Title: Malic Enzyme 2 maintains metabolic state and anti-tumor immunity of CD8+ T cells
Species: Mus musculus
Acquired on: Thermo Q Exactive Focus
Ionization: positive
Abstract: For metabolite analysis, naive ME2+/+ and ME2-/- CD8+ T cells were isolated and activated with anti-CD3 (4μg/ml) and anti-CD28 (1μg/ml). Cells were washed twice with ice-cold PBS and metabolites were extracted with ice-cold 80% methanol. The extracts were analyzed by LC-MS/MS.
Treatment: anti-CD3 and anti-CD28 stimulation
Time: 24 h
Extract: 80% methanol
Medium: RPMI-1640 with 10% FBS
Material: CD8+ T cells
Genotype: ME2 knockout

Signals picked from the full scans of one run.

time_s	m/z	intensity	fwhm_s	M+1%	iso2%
281	766.574	4.4e5	13	-	-
281	822.602	3.4e5	15	63	-
281	864.647	3.0e5	13	-	-
281	820.586	2.4e5	11	-	-
281	790.573	1.7e5	16	-	-
281	92.957	1.5e5	11	-	-
281	88.290	1.4e5	11	-	-
281	808.624	1.4e5	8	-	-
281	92.845	1.3e5	13	-	-
282	837.620	1.8e6	14	-	-
282	89.843	9.3e5	8	-	-
282	794.571	7.2e5	12	53	-
282	89.619	3.4e5	11	-	-
282	89.730	1.8e5	11	-	-
283	796.585	1.0e6	13	49	-
283	804.552	8.7e5	14	55	-
283	767.578	2.2e5	16	-	-
283	84.509	1.9e5	4	-	-
283	865.651	1.5e5	16	-	-
283	791.574	1.4e5	15	-	-
283	90.290	1.2e5	12	-	-
284	90.067	9.1e5	13	-	-
284	796.620	7.9e5	14	52	14
284	90.178	4.4e5	11	-	-
284	754.573	2.0e5	14	-	-
284	782.532	1.9e5	11	74	-
284	85.399	1.6e5	9	-	-
285	838.631	8.7e5	16	57	15
285	184.073	2.9e5	29	-	-
285	778.538	2.4e5	11	-	-
285	165.021	1.3e5	99	-	-
285	87.400	1.3e5	27	-	-
286	86.952	2.2e6	9	-	-
286	87.064	1.1e6	10	-	-
286	86.728	1.3e5	11	-	-
286	819.738	1.3e5	19	-	-
287	768.555	1.3e6	37	50	-
287	87.175	2.6e5	12	-	-
288	179.040	1.4e6	11	-	-
288	813.619	9.0e5	17	-	-
